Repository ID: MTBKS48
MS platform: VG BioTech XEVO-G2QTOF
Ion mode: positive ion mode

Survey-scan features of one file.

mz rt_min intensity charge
339.215 5.46 3.9e2 -
464.240 5.46 6.4e2 -
192.147 5.46 4.4e2 -
536.199 5.46 4.2e2 -
507.184 5.46 3.9e2 -
111.020 5.47 6.4e2 -
110.020 5.47 4.7e2 -
829.243 5.47 4.5e2 1
161.094 5.47 4.3e2 -
464.239 5.48 5.2e2 -
412.268 5.48 5.2e2 -
535.183 5.48 9.7e2 -
327.214 5.48 4.6e2 -
186.957 5.49 8.7e2 -
327.206 5.50 8.6e2 -
182.985 5.50 4.5e2 -
339.220 5.51 4.1e2 -
182.987 5.52 4.0e2 -
517.167 5.53 4.5e2 -
225.148 5.53 4.1e2 -
572.262 5.54 4.5e2 -
169.979 5.54 6.0e2 -
154.990 5.55 5.5e2 -
322.209 5.55 5.1e2 -
257.131 5.55 6.7e2 -
182.986 5.56 4.4e2 -
501.275 5.56 4.0e2 -
169.977 5.56 7.1e2 -
517.172 5.56 6.6e2 -
501.265 5.57 4.4e2 -
128.950 5.60 5.2e2 -
182.984 5.63 4.4e2 -
568.325 5.63 5.9e2 -
504.284 5.64 3.9e2 -
365.231 5.64 6.0e2 -
663.270 5.64 5.4e2 -
135.081 5.64 4.2e2 -
173.133 5.64 4.5e2 -
504.272 5.64 4.2e2 -
179.107 5.65 4.2e2 -
209.155 5.65 4.1e2 -
161.097 5.66 4.5e2 -
631.263 5.66 4.2e2 -
110.021 5.67 5.3e2 -
182.986 5.67 5.4e2 -
631.277 5.67 7.7e2 -
647.268 5.67 9.3e2 1
524.207 5.68 4.3e2 -
110.020 5.68 4.5e2 -
585.270 5.68 5.1e2 1
524.202 5.69 4.0e2 -
182.985 5.69 4.4e2 -
647.278 5.70 6.2e2 -
339.215 5.72 8.7e2 -
181.122 5.72 1.1e3 -
186.957 5.72 8.8e2 -
169.977 5.74 6.7e2 -
339.226 5.75 4.4e2 -
154.988 5.75 4.0e2 -
154.992 5.76 5.1e2 -
182.986 5.76 4.9e2 -
186.955 5.76 6.2e2 -
130.967 5.77 6.0e2 -
111.020 5.78 7.2e2 -
504.274 5.78 8.7e2 1
182.985 5.78 4.9e2 -
365.231 5.79 5.0e2 -
365.235 5.81 4.5e2 -
615.247 5.82 7.6e2 -
128.951 5.82 5.1e2 -
166.085 5.83 6.5e2 -
207.067 5.83 4.4e2 -
166.088 5.85 6.6e2 -
323.222 5.85 5.5e2 -
548.301 5.85 4.3e2 -
166.085 5.86 6.5e2 1
233.191 5.87 5.9e2 1
337.202 5.88 7.3e2 -
339.216 5.90 3.9e2 -
182.985 5.92 4.3e2 -
394.295 5.93 8.0e2 -
186.957 5.93 8.4e2 -
192.068 5.95 7.6e2 -
110.020 5.95 4.7e2 -
394.301 5.96 5.7e2 -
186.954 5.96 6.4e2 -
182.984 5.96 4.1e2 -
186.956 5.97 7.2e2 -
128.951 5.98 5.1e2 -
110.023 5.98 4.0e2 -
154.990 5.98 5.2e2 -
182.985 5.98 4.3e2 -
110.019 5.98 5.3e2 -
340.214 5.99 6.7e2 -
169.975 6.01 4.8e2 -
539.219 6.01 4.5e2 -
322.209 6.02 8.8e2 -
616.286 6.02 4.5e2 -
340.229 6.02 4.7e2 -
615.279 6.03 1.0e3 1
186.954 6.03 5.4e2 -
154.989 6.04 5.4e2 -
130.969 6.05 5.3e2 -
323.226 6.05 6.1e2 -
293.209 6.06 5.5e2 1
111.023 6.06 6.7e2 -
182.987 6.06 4.4e2 -
365.233 6.06 3.9e2 -
169.977 6.07 6.9e2 -
323.221 6.07 6.9e2 -
128.951 6.07 5.5e2 -
204.137 6.08 4.0e2 -
111.020 6.09 8.2e2 -
130.968 6.09 5.2e2 -
600.289 6.10 7.9e2 -
321.208 6.10 3.8e2 -
202.053 6.11 8.0e2 -
182.987 6.12 4.2e2 -
171.990 6.12 3.9e2 -
139.112 6.13 4.2e2 -
349.238 6.13 4.5e2 -
130.966 6.14 5.1e2 -
128.951 6.14 5.3e2 -
202.055 6.14 4.6e2 -
154.990 6.14 4.5e2 -
193.122 6.15 5.0e2 -
321.208 6.16 5.3e2 -
151.113 6.16 3.9e2 -
339.216 6.17 1.1e3 -
110.023 6.17 4.4e2 -
169.979 6.17 7.4e2 -
182.985 6.18 4.5e2 -
128.949 6.19 3.8e2 -
130.966 6.19 4.8e2 -
367.248 6.22 6.3e2 -
128.950 6.22 4.6e2 -
154.990 6.22 4.9e2 -
226.181 6.24 7.5e2 -
130.966 6.26 5.9e2 -
550.312 6.28 8.4e2 1
110.020 6.28 5.3e2 -
202.123 6.29 4.9e2 -
269.205 6.30 4.6e2 -
139.990 6.31 4.6e2 -
269.199 6.31 4.8e2 -
169.978 6.32 6.4e2 -
352.286 6.33 4.5e2 -
128.953 6.33 4.4e2 -
169.975 6.33 3.9e2 -
352.283 6.34 5.2e2 -
112.020 6.34 4.1e2 -
128.950 6.34 4.4e2 -
367.247 6.36 6.1e2 -
529.299 6.36 8.9e2 1
600.298 6.36 5.7e2 -
112.018 6.36 4.2e2 -
352.287 6.37 4.0e2 -
529.306 6.37 8.3e2 1
186.955 6.37 7.4e2 -
511.289 6.38 6.3e2 -
112.018 6.38 4.2e2 -
169.977 6.39 7.0e2 -
600.291 6.39 5.3e2 1
130.967 6.39 5.4e2 -
128.954 6.39 3.9e2 -
154.993 6.40 4.9e2 -
130.966 6.41 5.5e2 -
350.235 6.41 4.4e2 -
128.951 6.41 5.2e2 -
550.319 6.41 4.1e2 -
139.987 6.42 3.8e2 -
110.020 6.43 5.6e2 -
154.991 6.43 4.1e2 -
186.956 6.44 7.2e2 -
182.989 6.44 4.1e2 -
249.187 6.44 6.0e2 -
245.155 6.44 4.1e2 -
532.303 6.45 1.1e3 -
550.317 6.45 9.8e2 -
111.021 6.46 8.2e2 -
532.309 6.48 5.5e2 -
380.243 6.48 4.6e2 -
110.019 6.48 4.9e2 -
154.990 6.49 3.9e2 -
139.991 6.49 4.2e2 -
231.178 6.52 3.8e2 -
111.018 6.53 8.3e2 -
128.952 6.53 5.1e2 -
529.305 6.53 4.9e2 -
111.023 6.53 5.0e2 -
368.256 6.53 4.1e2 -
186.957 6.53 7.7e2 -
350.248 6.53 4.3e2 -
275.201 6.54 7.4e2 -
323.222 6.54 1.1e3 -
529.300 6.54 5.4e2 1
110.021 6.55 4.1e2 -
154.990 6.56 5.3e2 -
368.251 6.57 5.5e2 -
491.261 6.58 5.8e2 -
